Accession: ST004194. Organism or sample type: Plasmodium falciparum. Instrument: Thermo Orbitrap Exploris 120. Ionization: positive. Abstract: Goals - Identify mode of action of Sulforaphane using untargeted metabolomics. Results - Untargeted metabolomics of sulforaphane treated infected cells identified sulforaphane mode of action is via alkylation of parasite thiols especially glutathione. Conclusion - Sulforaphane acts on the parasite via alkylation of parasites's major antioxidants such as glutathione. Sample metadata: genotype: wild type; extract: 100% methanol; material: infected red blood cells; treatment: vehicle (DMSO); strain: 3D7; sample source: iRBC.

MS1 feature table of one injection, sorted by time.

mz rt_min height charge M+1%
189.164 15.06 3.3e5 - -
133.133 15.09 5.5e5 - -
84.081 15.09 3.2e5 - -
418.291 15.11 1.7e6 - -
104.104 15.11 4.9e5 - -
190.157 15.11 3.5e5 - -
476.329 15.12 6.8e5 - -
130.086 15.12 5.5e5 - -
189.154 15.12 4.5e5 - -
556.443 15.12 4.1e5 - -
89.071 15.14 2.7e6 - -
105.104 15.14 4.3e5 - -
97.991 15.17 2.4e5 - -
104.109 15.18 1.1e6 - -
104.110 15.18 6.0e5 - -
180.105 15.18 5.1e5 - -
300.265 15.18 3.6e5 1 26
106.111 15.18 2.6e5 - -
118.086 15.20 2.5e6 - -
337.899 15.20 1.3e6 - -
75.502 15.20 1.2e6 - -
104.105 15.20 1.2e6 - -
104.112 15.20 2.8e5 - -
115.123 15.20 2.5e5 - -
88.112 15.20 2.3e5 - -
342.854 15.23 3.6e5 - -
118.086 15.26 2.6e6 - -
133.097 15.26 1.2e6 - -
272.233 15.26 8.8e5 - -
123.040 15.26 3.7e5 - -
234.077 15.29 1.2e6 1 11
310.075 15.29 4.5e5 - -
116.071 15.33 2.1e6 1 6
115.086 15.33 7.5e5 - -
344.185 15.33 2.9e5 - -
70.065 15.33 2.7e5 - -
395.215 15.35 3.0e5 - -
212.088 15.35 2.5e5 - -
432.307 15.38 2.0e6 - -
238.099 15.40 5.1e5 - -
118.086 15.41 2.6e6 1 6
72.081 15.41 1.1e6 - -
514.859 15.43 6.7e5 - -
194.085 15.43 2.8e5 - -
262.888 15.44 9.2e5 - -
274.959 15.44 3.4e5 - -
519.814 15.44 3.1e5 - -
212.089 15.44 3.0e5 - -
227.168 15.44 2.4e5 - -
284.870 15.46 2.8e5 - -
118.086 15.49 2.1e6 - -
212.089 15.52 2.6e5 - -
212.090 15.54 3.0e5 - -
227.170 15.54 2.4e5 - -
166.089 15.61 2.4e6 - -
147.113 15.61 3.9e5 - -
88.076 15.63 7.5e5 - -
72.081 15.64 7.6e5 - -
74.096 15.69 2.7e6 - -
89.071 15.70 1.5e6 - -
194.084 15.70 2.5e5 - -
166.089 15.75 2.0e6 - -
72.081 15.75 7.7e5 - -
88.076 15.75 7.5e5 - -
74.096 15.77 2.5e6 - -
148.116 15.77 1.3e6 - -
84.081 15.77 1.2e6 - -
189.135 15.77 3.9e5 - -
130.086 15.78 2.7e6 1 6
434.199 15.78 7.9e5 1 18
169.095 15.78 2.6e5 - -
212.089 15.78 2.6e5 - -
212.088 15.81 2.7e5 - -
250.051 15.84 5.2e5 1 10
104.071 15.89 8.4e5 - -
166.089 15.97 1.9e6 - -
72.081 16.11 9.3e5 - -
166.089 16.12 2.1e6 - -
76.076 16.23 4.1e5 - -
212.089 16.23 3.3e5 - -
72.081 16.24 7.9e5 - -
118.086 16.28 2.2e6 - -
123.055 16.35 1.1e6 - -
88.076 16.35 9.8e5 1 5
104.071 16.37 1.1e6 - -
102.055 16.38 6.7e5 - -
118.086 16.44 2.5e6 - -
166.089 16.44 2.0e6 - -
171.113 16.44 1.8e6 - -
104.071 16.44 1.1e6 - -
72.081 16.44 8.9e5 - -
113.107 16.49 6.7e5 - -
88.076 16.51 1.0e6 - -
212.088 16.52 4.1e5 - -
214.091 16.54 2.6e6 - -
175.113 16.60 4.4e5 - -
116.071 16.61 8.1e5 - -
175.115 16.61 5.7e5 - -
419.295 16.61 3.2e5 - -
238.115 16.61 2.5e5 - -
127.098 16.63 2.4e6 - -
130.097 16.63 1.1e6 - -
112.087 16.63 3.2e5 - -
70.065 16.63 2.9e5 - -
158.092 16.64 6.9e5 - -
375.240 16.64 2.6e5 - -
176.116 16.66 1.4e6 - -
349.231 16.66 9.8e5 1 13
460.338 16.66 3.2e5 - -
157.108 16.66 2.7e5 - -
72.081 16.67 9.9e5 1 5
462.205 16.67 7.1e5 1 14
212.088 16.67 6.8e5 - -
197.101 16.67 3.9e5 - -
175.125 16.69 4.6e5 - -
433.310 16.69 4.3e5 - -
175.124 16.72 7.4e5 - -
388.203 16.72 5.4e5 - -
116.071 16.74 8.2e5 1 7
175.114 16.75 7.2e5 - -
597.295 16.75 3.2e5 1 24
113.107 16.78 6.2e5 - -
87.092 16.80 3.9e5 - -
104.071 16.83 1.1e6 - -
72.081 16.83 1.1e6 - -
245.186 16.83 3.5e5 - -
355.223 16.83 2.8e5 - -
176.122 16.87 2.5e6 - -
88.076 16.87 1.1e6 - -
168.069 16.87 2.5e5 - -
118.086 16.89 2.6e6 - -
166.089 16.89 1.7e6 - -
83.060 16.89 3.5e5 - -
301.179 16.90 3.1e5 - -
111.055 16.95 2.5e5 - -
146.081 16.96 2.7e5 - -
241.155 17.00 4.3e5 - -
72.081 17.03 9.4e5 - -
102.055 17.07 1.1e6 - -
212.105 17.07 2.5e5 - -
171.113 17.12 2.3e6 - -
166.089 17.12 1.7e6 - -
88.076 17.12 1.1e6 - -
212.088 17.12 9.7e5 - -
239.139 17.12 6.5e5 1 16
284.197 17.12 5.2e5 - -
186.124 17.12 4.8e5 - -
190.107 17.12 2.3e5 - -
212.103 17.15 6.0e5 - -
255.097 17.15 3.7e5 - -
171.113 17.16 2.2e6 - -
123.055 17.18 1.4e6 1 7
102.055 17.18 1.2e6 - -
212.090 17.18 1.0e6 - -
122.081 17.18 7.9e5 - -
166.089 17.24 1.5e6 - -
102.055 17.24 1.3e6 - -
128.071 17.24 6.9e5 - -
86.060 17.27 2.7e5 - -
333.151 17.27 2.4e5 - -
100.039 17.29 2.3e5 - -
171.113 17.31 2.3e6 - -
194.084 17.31 5.1e5 - -
289.093 17.31 4.2e5 - -
212.105 17.31 2.8e5 - -
175.119 17.34 1.6e6 - -
212.089 17.35 8.2e5 - -
213.092 17.35 2.4e5 - -
118.086 17.38 2.3e6 - -
214.099 17.38 7.7e5 - -
271.144 17.38 2.9e5 - -
212.100 17.40 9.1e5 - -
194.084 17.43 6.5e5 - -
166.089 17.46 1.5e6 - -
215.094 17.46 3.8e5 - -
72.081 17.57 8.6e5 - -
356.254 17.58 2.4e5 2 60
257.153 17.62 1.4e6 - -
213.095 17.62 7.6e5 - -
97.076 17.63 2.7e5 - -
212.108 17.63 2.5e5 - -
212.102 17.65 9.1e5 - -
212.090 17.65 8.0e5 - -
250.051 17.65 6.4e5 - -
413.289 17.66 1.2e6 2 51
234.077 17.68 1.1e6 - -
76.076 17.68 5.7e5 - -
166.050 17.68 4.8e5 - -
307.212 17.69 9.3e5 2 32
412.797 17.69 6.1e5 - -
311.185 17.69 5.0e5 - -
268.154 17.69 4.1e5 - -
420.296 17.69 3.4e5 - -
211.108 17.69 3.2e5 - -
756.590 17.69 2.4e5 - -
756.639 17.69 2.4e5 - -
340.249 17.71 1.7e6 1 21
104.071 17.71 1.4e6 - -
277.180 17.71 8.7e5 1 19
295.190 17.71 4.0e5 - -
239.128 17.71 4.0e5 - -
183.065 17.71 3.3e5 - -
332.207 17.71 3.3e5 - -
165.055 17.71 3.1e5 - -
221.117 17.71 2.8e5 - -
392.228 17.71 2.4e5 - -
257.150 17.71 2.4e5 - -
226.180 17.72 2.1e6 - -
102.055 17.72 1.7e6 - -
244.191 17.72 8.3e5 - -
74.060 17.72 5.7e5 - -
459.272 17.72 5.3e5 - -
289.249 17.72 3.3e5 - -
356.243 17.72 3.2e5 - -
526.372 17.74 6.3e5 1 27
415.246 17.74 4.0e5 - -
334.752 17.74 2.4e5 2 34
300.265 17.77 6.1e5 - -
382.780 17.77 2.4e5 - -
323.269 17.78 1.1e6 - -
223.097 17.78 9.8e5 - -
296.258 17.78 4.6e5 - -
205.086 17.78 3.8e5 - -
794.372 17.78 3.5e5 - -
374.063 17.78 3.2e5 - -
327.008 17.80 1.9e6 - -
329.005 17.80 1.7e6 - -
149.023 17.80 1.6e6 - -
324.217 17.80 1.6e6 1 19
428.276 17.80 1.3e6 1 28
222.149 17.80 1.2e6 - -
197.128 17.80 9.5e5 - -
238.180 17.80 9.1e5 - -
228.196 17.80 8.3e5 - -
290.186 17.80 8.2e5 - -
228.149 17.80 7.5e5 - -
310.201 17.80 6.1e5 - -
158.154 17.80 5.3e5 - -
220.133 17.80 4.8e5 - -
163.075 17.80 4.5e5 - -
304.248 17.80 4.0e5 - -
247.227 17.80 3.9e5 - -
372.066 17.80 3.6e5 - -
308.091 17.80 3.3e5 - -
199.169 17.80 3.3e5 - -
198.185 17.80 2.8e5 - -
316.284 17.80 2.6e5 - -
550.218 17.80 2.4e5 - -
217.107 17.80 2.4e5 - -
498.341 17.81 1.3e6 - -
177.055 17.81 7.9e5 - -
254.175 17.81 7.3e5 - -
238.144 17.81 6.9e5 - -
272.259 17.81 6.5e5 - -
194.154 17.81 6.2e5 - -
343.154 17.81 6.0e5 - -
331.002 17.81 5.9e5 - -
253.191 17.81 5.7e5 - -
280.263 17.81 5.5e5 - -
411.322 17.81 4.9e5 - -
295.238 17.81 4.8e5 - -
224.165 17.81 4.3e5 - -
216.196 17.81 3.9e5 - -
298.249 17.81 3.9e5 - -
236.164 17.81 3.5e5 - -
270.243 17.81 3.3e5 - -
173.128 17.81 3.1e5 - -
166.086 17.81 2.6e5 - -
278.211 17.83 2.2e6 1 22
192.138 17.83 1.5e6 1 17
400.245 17.83 1.3e6 - -
230.248 17.83 1.0e6 - -
235.180 17.83 6.5e5 - -
542.395 17.83 5.5e5 - -
234.185 17.83 4.9e5 - -
275.175 17.83 4.3e5 - -
173.165 17.83 3.5e5 - -
288.253 17.83 3.4e5 - -
298.274 17.83 3.2e5 - -
227.181 17.84 1.5e6 - -
227.168 17.84 1.4e6 - -
340.246 17.84 1.3e6 2 33
208.170 17.84 9.7e5 - -
292.191 17.84 7.9e5 - -
223.180 17.84 7.0e5 - -
229.191 17.84 6.2e5 - -
360.181 17.84 5.5e5 - -
250.180 17.84 4.3e5 - -
313.176 17.84 3.9e5 - -
384.221 17.84 3.6e5 - -
645.509 17.84 3.4e5 - -
704.579 17.84 3.2e5 - -
438.369 17.84 2.9e5 - -
347.233 17.84 2.7e5 - -
813.548 17.84 2.5e5 - -
616.177 17.86 1.1e6 - -
114.091 17.86 9.1e5 - -
145.097 17.86 6.5e5 - -
403.233 17.86 5.1e5 - -
100.076 17.86 4.8e5 - -
212.164 17.86 4.4e5 - -
623.195 17.86 4.4e5 - -
463.352 17.86 4.3e5 - -
340.241 17.86 4.2e5 - -
627.597 17.86 4.2e5 - -
340.282 17.86 3.7e5 - -
526.432 17.86 3.6e5 - -
297.160 17.86 3.0e5 - -
293.222 17.86 2.9e5 - -
308.280 17.88 9.8e5 - -
371.327 17.88 4.9e5 - -
388.212 17.88 4.3e5 - -
503.298 17.88 4.2e5 - -
193.134 17.88 4.1e5 - -
698.255 17.88 3.9e5 - -
297.243 17.88 3.1e5 - -
176.128 17.88 3.0e5 - -
263.212 17.88 2.9e5 - -
275.258 17.88 2.8e5 - -
252.159 17.88 2.6e5 - -
343.296 17.89 2.5e6 - -
383.218 17.89 1.6e6 - -
703.575 17.89 1.0e6 - -
291.253 17.89 6.2e5 - -
247.181 17.89 5.9e5 - -
679.452 17.89 5.4e5 - -
291.243 17.89 4.6e5 - -
399.251 17.89 4.6e5 - -
537.166 17.89 4.1e5 - -
163.133 17.89 3.6e5 - -
461.374 17.89 3.6e5 - -
342.077 17.89 3.6e5 - -
294.206 17.89 3.4e5 - -
239.176 17.89 3.3e5 - -
279.093 17.89 3.1e5 - -
679.550 17.91 1.6e6 - -
286.311 17.91 7.8e5 - -
628.399 17.91 5.3e5 - -
303.207 17.91 4.4e5 - -
113.337 17.91 2.9e5 - -
636.221 17.92 1.1e6 - -
187.126 17.92 5.8e5 - -
623.395 17.92 5.7e5 - -
195.123 17.92 5.4e5 - -
678.517 17.92 4.9e5 - -
187.144 17.92 4.6e5 - -
526.874 17.92 4.5e5 - -
353.207 17.92 4.4e5 - -
227.200 17.92 4.3e5 - -
661.499 17.92 3.9e5 - -
255.232 17.92 3.9e5 - -
272.197 17.92 3.7e5 - -
352.306 17.94 1.2e6 - -
243.207 17.94 1.1e6 - -
440.358 17.94 7.4e5 - -
227.165 17.94 7.4e5 - -
348.257 17.94 6.8e5 - -
344.299 17.94 5.6e5 - -
227.188 17.94 5.1e5 - -
172.133 17.94 5.0e5 - -
239.149 17.94 3.8e5 - -
842.345 17.94 3.6e5 - -
241.191 17.94 3.4e5 - -
787.669 17.94 3.2e5 - -
313.249 17.94 2.6e5 - -
631.900 17.95 5.2e5 - -
210.185 17.95 4.8e5 - -
207.124 17.95 4.2e5 - -
640.406 17.95 4.1e5 - -
248.165 17.97 1.3e6 - -
640.588 17.97 9.5e5 - -
249.206 17.97 6.6e5 - -
624.236 17.97 6.2e5 - -
618.994 17.97 4.8e5 - -
117.139 17.97 4.1e5 - -
231.170 17.97 3.4e5 - -
667.421 17.98 8.6e5 - -
222.112 17.98 6.1e5 - -
791.563 17.98 4.3e5 - -
225.196 17.98 4.1e5 - -
335.279 17.98 3.3e5 - -
663.020 18.00 1.1e6 - -
198.149 18.00 8.7e5 - -
624.306 18.00 8.6e5 - -
679.431 18.00 6.1e5 - -
476.374 18.00 4.7e5 - -
784.585 18.00 3.7e5 - -
215.175 18.01 2.6e6 - -
228.173 18.01 1.8e6 - -
423.183 18.01 1.5e6 - -
396.332 18.01 1.1e6 - -
100.112 18.01 7.6e5 - -
680.730 18.01 6.3e5 - -
436.331 18.01 5.7e5 - -
285.254 18.01 5.3e5 - -
467.360 18.01 4.9e5 - -
835.272 18.01 4.6e5 - -
652.596 18.01 4.2e5 - -
162.149 18.01 3.9e5 - -
169.879 18.01 3.5e5 - -
